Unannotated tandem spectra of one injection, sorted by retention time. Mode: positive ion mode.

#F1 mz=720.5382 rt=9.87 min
strong (>30%): 608.414 720.535
medium (5-30%): 107.073 232.132 242.109 278.135 306.162 324.138 366.151 385.169 436.261 452.264 452.304 454.273 496.289 498.287 540.536 548.397 564.418 593.368 609.417 610.420

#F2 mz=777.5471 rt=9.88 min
strong (>30%): 775.542 777.549
medium (5-30%): 193.079 219.063 221.080 223.091 240.135 247.062 249.075 267.050 267.088 285.092 287.145 311.113 341.157 342.159 593.438 619.436 665.428 717.530 719.529 720.544

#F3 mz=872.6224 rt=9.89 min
strong (>30%): 872.620
medium (5-30%): 180.068 269.133 318.143 334.162 363.268 404.182 812.625 813.594 870.600
weak (<5%): 223.043 225.074 269.057 275.084 324.159 362.154 362.175 363.155 594.384 700.451 702.497 812.895

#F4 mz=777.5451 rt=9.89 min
strong (>30%): 775.528 777.552
medium (5-30%): 134.097 209.087 219.204 221.080 231.196 249.073 266.075 267.089 268.077 285.005 340.149 341.151 359.036 460.961 467.235 485.080 715.455 719.523 720.524 774.620

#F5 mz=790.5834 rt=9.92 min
strong (>30%): 790.580
medium (5-30%): 195.142 239.133 277.150 279.078 288.161 341.014 348.187 362.161 394.191 520.288 566.326 593.369 601.415 650.461 677.408 726.063 733.536 737.504 749.680 786.577 786.965

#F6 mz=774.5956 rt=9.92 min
strong (>30%): 219.172 511.352 512.366
medium (5-30%): 220.177 221.084 249.066 267.088 285.098 293.189 299.068 455.261 465.221 497.337 498.333 499.342 553.369 555.418 617.856 685.256 703.518 704.504 725.513

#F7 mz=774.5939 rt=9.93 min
strong (>30%): 219.170 511.360 512.362 774.591
medium (5-30%): 163.109 177.152 184.073 193.083 194.053 291.176 415.191 497.335 498.344 513.376 553.397 555.414 689.475 703.517 718.521 719.512 759.560 760.568

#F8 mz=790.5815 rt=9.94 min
strong (>30%): 790.572
medium (5-30%): 194.973 194.997 220.178 306.108 331.185 348.177 421.232 488.299 548.382 618.458 619.422 639.953 699.318 729.521 732.522 734.518 774.563 786.566 787.582 788.482 788.547

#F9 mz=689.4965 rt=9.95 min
strong (>30%): 577.379 689.488
medium (5-30%): 169.996 207.102 239.053 251.045 266.238 333.029 354.125 377.082 415.280 465.243 466.238 524.128 578.369 579.377 639.986
weak (<5%): 315.035 342.967 492.943 649.964 686.452

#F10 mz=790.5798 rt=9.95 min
strong (>30%): 790.576
medium (5-30%): 117.058 124.083 130.879 149.044 248.274 263.046 287.192 321.210 373.066 416.032 419.293 450.358 483.258 548.389 619.286 674.467 678.446 679.452 786.583 787.577 788.585

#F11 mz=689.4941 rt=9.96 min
strong (>30%): 577.377 689.491
medium (5-30%): 465.238 578.372
weak (<5%): 103.034 171.078 185.039 238.164 239.051 258.010 309.122 316.738 338.018 424.089 447.234 448.231 466.235 466.272 467.264 521.314 579.383 686.488

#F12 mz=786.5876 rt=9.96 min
strong (>30%): 786.584
medium (5-30%): 112.095 149.047 149.129 192.062 195.003 288.086 348.182 403.182 529.280 674.453 675.454 752.425 784.552
weak (<5%): 300.171 333.015 342.070 361.146 415.176 678.461 700.201 783.529

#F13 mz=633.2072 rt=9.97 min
strong (>30%): 340.075 354.094 396.145 466.220 467.222 633.201
medium (5-30%): 187.120 201.127 201.158 203.081 243.175 245.132 299.229 317.186 341.074 355.100 356.095 397.145 410.152 410.247 411.163 468.210

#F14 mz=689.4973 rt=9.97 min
strong (>30%): 577.366 689.494
medium (5-30%): 465.246 578.374
weak (<5%): 165.090 169.052 170.969 211.147 241.066 358.352 420.097 421.276 450.240 456.718 467.265 503.310 522.895 580.391 593.549 648.976 686.135 686.812

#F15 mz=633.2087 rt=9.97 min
strong (>30%): 173.093 187.112 354.096 396.141 410.155 466.223 467.222 633.201
medium (5-30%): 203.078 215.142 229.155 245.134 259.160 265.190 275.152 340.069 356.069 397.147 411.161 466.132 468.222 474.303

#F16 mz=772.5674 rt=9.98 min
strong (>30%): 391.273 772.571
medium (5-30%): 112.940 151.073 195.129 207.136 209.114 222.167 223.067 238.068 293.176 304.122 323.231 335.217 358.084 378.271 392.281 480.324 519.332 519.371 575.443 660.430

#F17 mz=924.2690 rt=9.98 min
strong (>30%): 355.070 356.069
medium (5-30%): 223.063 224.061 225.037 281.051 285.014 297.078 298.079 299.062 341.017 357.067 358.061 359.024 360.022 361.025 371.096 372.103 429.084 430.084 445.115 921.995

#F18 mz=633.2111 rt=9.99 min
strong (>30%): 354.107 466.221 633.204
medium (5-30%): 117.957 133.973 212.156 215.167 217.097 219.191 245.139 246.145 257.011 314.049 338.102 340.103 341.096 364.171 396.138 410.157 411.168 527.412 546.220

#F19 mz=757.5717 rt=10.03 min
strong (>30%): 757.568
medium (5-30%): 432.233 515.378 645.445
weak (<5%): 115.963 127.105 215.062 306.208 325.115 376.250 431.246 516.378 517.385 527.462 533.330 544.426 646.456 647.434 691.517 714.443 755.074 755.505

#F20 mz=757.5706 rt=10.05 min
strong (>30%): 757.571
medium (5-30%): 432.236 515.389 645.447
weak (<5%): 190.915 260.151 269.091 297.087 306.200 431.260 433.243 447.198 500.371 515.332 516.373 533.324 544.375 583.424 583.473 646.439 652.984 755.508

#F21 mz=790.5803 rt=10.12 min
strong (>30%): 790.580
medium (5-30%): 109.096 135.116 230.876 376.189 436.293 439.978 444.984 445.271 465.249 549.363 566.331 577.369 678.460 706.434 706.539 786.590 786.654 787.576
weak (<5%): 177.077 400.767 677.415

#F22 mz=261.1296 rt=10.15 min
strong (>30%): 261.130
medium (5-30%): 119.080 165.035 174.864 181.098 210.881 228.862 230.870

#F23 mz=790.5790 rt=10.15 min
strong (>30%): 790.578
medium (5-30%): 148.074 226.943 247.204 253.097 303.200 345.104 358.127 413.000 448.285 566.336 675.468 678.457 680.588 707.435 733.520 749.012 762.491 786.561 787.609 787.702 788.230

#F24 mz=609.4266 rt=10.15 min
strong (>30%): 609.421
medium (5-30%): 147.068 178.157 211.982 221.076 222.071 247.204 257.224 281.053 285.006 294.967 320.999 353.264 355.073 355.125 358.077 400.977 440.203 473.200 513.321 533.818 603.481

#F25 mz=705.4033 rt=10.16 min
strong (>30%): 705.404
medium (5-30%): 286.145 304.150 434.281 645.524 703.508
weak (<5%): 121.096 204.983 217.191 273.134 291.186 299.064 321.152 323.155 350.157 435.308 456.088 498.227 567.247 643.465 667.236 703.589

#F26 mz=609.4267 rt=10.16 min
strong (>30%): 167.052 221.081 239.093 281.047 299.061 355.062 356.062 609.431
medium (5-30%): 147.061 149.043 169.063 184.894 236.019 240.093 241.088 266.998 274.940 282.043 287.002 309.267 356.315 416.030

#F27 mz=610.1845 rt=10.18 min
strong (>30%): 266.996 281.050 285.009 355.070
medium (5-30%): 147.061 149.044 167.055 221.088 222.086 225.038 239.092 240.091 286.007 299.061 300.059 301.057 326.966 356.071 357.066 400.987 415.024 418.996

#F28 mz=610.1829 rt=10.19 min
strong (>30%): 239.093 266.997 299.058 355.068
medium (5-30%): 147.063 149.043 167.051 221.082 240.097 281.048 282.050 285.009 286.008 301.052 326.960 356.072 357.058 400.985 401.982 402.973 415.035 418.993

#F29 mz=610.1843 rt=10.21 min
strong (>30%): 149.042 221.081 239.097 266.997 281.050 285.005 299.061 300.070 355.066 356.070 400.974
medium (5-30%): 147.061 167.053 201.090 207.034 225.040 267.982 268.975 268.996 283.021 415.029 421.001

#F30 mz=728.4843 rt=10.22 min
strong (>30%): 579.370 605.398 683.414 684.421 726.520
medium (5-30%): 160.990 184.076 243.090 253.065 327.075 328.073 339.274 353.081 453.227 461.344 557.287 562.313 580.355 605.360 606.374 641.424 685.430

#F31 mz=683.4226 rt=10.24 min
strong (>30%): 327.087 353.095 453.214 479.225 557.282 558.282 579.356 605.388 683.419
medium (5-30%): 117.962 167.992 220.963 355.101 371.263 425.258 477.147 480.263 563.504 580.354 582.925 606.383 607.374

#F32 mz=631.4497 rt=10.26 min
strong (>30%): 563.462
medium (5-30%): 142.018 201.002 218.027 285.008 369.190 399.215 449.278 530.010 564.461 590.446 622.016 629.456
weak (<5%): 253.100 285.066 287.186 353.191 475.382 552.965 565.994 589.439 623.043

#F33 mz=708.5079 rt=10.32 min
strong (>30%): 495.267 496.266 551.327 552.335 607.391 608.395 663.454 664.459
medium (5-30%): 439.201 497.279 553.339 609.405 610.403 665.468 705.407 706.410
weak (<5%): 322.165 415.959 440.211 661.431 664.509 686.483

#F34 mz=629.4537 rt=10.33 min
strong (>30%): 629.461
medium (5-30%): 110.067 111.115 158.966 181.058 231.022 295.049 563.457 627.417
weak (<5%): 217.110 287.131 299.987 323.193 364.120 408.958 472.916 492.188 543.099 561.307 564.461 626.454 626.900

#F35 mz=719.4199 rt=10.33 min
strong (>30%): 607.393 663.448 719.423
medium (5-30%): 118.971 153.031 190.972 214.958 219.172 229.905 231.133 233.181 368.990 495.266 496.262 551.334 553.368 563.322 664.460 717.440 717.530 717.557 717.631

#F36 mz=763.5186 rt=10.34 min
strong (>30%): 101.069
medium (5-30%): 102.076 187.061 325.017 543.441 608.252 608.344 664.299 697.780 702.568 759.470 760.464 761.465 761.551
weak (<5%): 401.414 495.269 625.098 637.036 663.404 663.943 703.542 761.614

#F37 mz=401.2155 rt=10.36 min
strong (>30%): 352.677 353.672
medium (5-30%): 109.100 147.117 233.052 246.083 248.064 258.064 262.049 276.090 278.063 297.124 327.981 329.956 341.274 344.668 349.989 353.177 354.175 354.694 359.987 395.979

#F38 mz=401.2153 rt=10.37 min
strong (>30%): 352.678 353.184
medium (5-30%): 115.961 135.116 135.966 192.152 264.103 265.100 270.988 275.069 278.090 324.109 326.136 326.847 353.676 354.187 354.682 355.179 359.996 399.292
weak (<5%): 266.080 340.024

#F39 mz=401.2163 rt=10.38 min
strong (>30%): 264.100 352.670 353.179 353.679
medium (5-30%): 126.968 147.109 246.075 248.066 269.112 271.099 275.070 280.075 285.012 298.959 339.985 345.121 345.662 354.171 354.686 355.167 390.166 393.983

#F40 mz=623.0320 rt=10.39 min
strong (>30%): 477.986 540.003 623.033
medium (5-30%): 186.963 245.930 267.937 290.003 349.969 352.934 373.965 391.981 412.976 413.980 415.969 416.964 435.971 455.986 475.996 478.996 541.007 558.016 602.011

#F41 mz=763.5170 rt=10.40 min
strong (>30%): 101.070
medium (5-30%): 95.080 102.066 105.986 195.001 261.109 285.938 378.954 419.147 440.188 471.027 475.142 509.034 515.052 527.169 552.198 598.322 663.344 664.327 666.327 721.413 738.845

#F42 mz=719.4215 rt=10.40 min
strong (>30%): 495.263 551.323 607.393 719.422
medium (5-30%): 288.138 323.048 363.161 439.207 459.001 466.915 476.359 494.304 494.420 495.385 523.377 552.327 608.399 651.269 663.452 664.458 716.490 716.820

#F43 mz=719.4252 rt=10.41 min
strong (>30%): 439.214 495.257 496.265 551.329 552.332 607.390 663.440 664.479
medium (5-30%): 117.963 284.147 356.060 363.321 547.338 551.526 552.385 553.347 608.382 626.790 667.442 679.471 717.452 717.542

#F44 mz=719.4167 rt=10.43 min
strong (>30%): 719.416
medium (5-30%): 162.048 221.131 253.004 263.197 304.977 383.129 415.802 439.205 495.255 551.326 552.317 552.347 562.024 576.505 607.383 608.401 652.437 663.449 664.454 717.027 717.529

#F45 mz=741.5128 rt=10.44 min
strong (>30%): 741.515
medium (5-30%): 481.931 509.339 571.306 683.636 685.435 739.299 739.872
weak (<5%): 119.960 194.090 200.950 314.181 327.088 389.124 493.241 545.047 557.320 657.491 686.166 697.451 737.495 739.756

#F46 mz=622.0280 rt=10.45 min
strong (>30%): 622.031
medium (5-30%): 477.991 540.005
weak (<5%): 289.940 290.925 331.950 351.962 352.940 353.952 393.972 395.952 413.975 414.971 415.970 455.987 475.998 478.977 541.006 558.020 559.021 602.017 619.494

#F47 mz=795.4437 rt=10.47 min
strong (>30%): 795.452
medium (5-30%): 176.035 216.155 216.968 228.968 302.200 382.156 426.661 495.258 503.445 559.528 567.226 627.273 642.991 656.969 663.471 724.260 725.477 747.078 753.320 755.516 793.426

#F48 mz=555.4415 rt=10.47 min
strong (>30%): 119.947 147.067 204.987 226.951 286.121 331.006 372.241 401.285 415.296 440.252 475.007 475.945 515.017 515.664 553.351

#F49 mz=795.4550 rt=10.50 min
strong (>30%): 795.444
medium (5-30%): 161.032 255.948 294.078 314.219 539.009 559.538 560.469 626.115 671.395 792.545
weak (<5%): 136.089 319.088 332.036 353.105 398.820 558.411 589.415 627.458 639.464 659.780 793.500

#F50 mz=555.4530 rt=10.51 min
strong (>30%): 117.958 162.998 171.116 225.025 275.133 329.115 333.123 347.202 415.297 446.241 465.276 471.938 509.298 513.408 553.348 553.483 555.459
medium (5-30%): 228.037

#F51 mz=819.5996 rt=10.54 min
strong (>30%): 817.582 819.601
medium (5-30%): 153.101 167.206 173.130 205.194 211.009 244.986 417.269 449.279 522.965 536.038 618.003 650.870 660.512 685.430 694.993 707.452 733.288 746.524 773.472 774.482

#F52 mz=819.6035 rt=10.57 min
strong (>30%): 817.576 819.598
medium (5-30%): 96.132 133.070 147.066 226.951 299.070 557.276 577.392 593.388 655.027 706.469 707.450 708.483 726.478 727.959 764.564 773.454 777.492 795.637 799.031 816.566

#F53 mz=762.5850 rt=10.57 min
strong (>30%): 134.102 221.106 259.161 270.942 336.205 380.215 382.234 418.981 440.089 478.849 479.065 483.160 492.316 492.358 494.351 504.900 511.145 577.470 604.450 606.448 650.465 719.285

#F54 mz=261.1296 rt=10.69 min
strong (>30%): 261.130
medium (5-30%): 192.145 199.083 221.104 228.900 259.189
weak (<5%): 207.107

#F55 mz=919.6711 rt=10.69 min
strong (>30%): 919.670
medium (5-30%): 196.015 199.094 211.856 226.139 226.951 283.119 309.080 309.109 448.158 504.246 592.203 599.059 617.086 769.298 795.040 851.358 859.617 876.986 917.438 917.586 917.658

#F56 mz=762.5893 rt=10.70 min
strong (>30%): 650.457 762.583
medium (5-30%): 135.115 216.926 279.074 382.233 426.215 482.928 493.361 494.341 495.345 505.265 520.328 530.394 538.350 600.982 606.468 651.464 652.473 696.425 722.251 761.004

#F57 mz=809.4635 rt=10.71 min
strong (>30%): 226.946 241.060 257.118 288.131 289.132 321.222 359.078 393.944 437.015 478.050 525.062 570.986 571.057 605.273 661.370 664.219 672.318 686.445 705.827 706.103 805.609 807.554

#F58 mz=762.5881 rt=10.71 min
strong (>30%): 606.493 762.586
medium (5-30%): 144.915 169.006 262.130 267.904 278.145 288.191 334.299 381.222 400.250 401.255 492.337 494.369 495.344 569.250 608.488 650.444 650.502 651.470 697.317 760.568

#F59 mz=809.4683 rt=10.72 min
strong (>30%): 809.468
medium (5-30%): 191.020 204.986 227.204 303.012 307.090 360.982 469.192 605.394 629.273 641.880 643.289 670.897 699.901 723.317 724.942 739.431 741.508 744.542 751.158 772.687 798.679

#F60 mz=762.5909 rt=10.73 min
strong (>30%): 650.456 762.590
medium (5-30%): 199.117 214.179 313.115 318.220 355.244 362.267 429.267 448.346 492.332 494.352 495.357 520.326 538.326 548.390 606.468 607.479 622.766 651.452 705.472 759.481

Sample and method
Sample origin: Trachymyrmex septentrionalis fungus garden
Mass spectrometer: maXis
This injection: extract: dichloromethane-methanol 2:1; material: fungus garden; latitude and longitude as deposited: 34.39 N, 79.00 W; method: reverse phase C18, ESI positive, maXis Q-TOF
Study: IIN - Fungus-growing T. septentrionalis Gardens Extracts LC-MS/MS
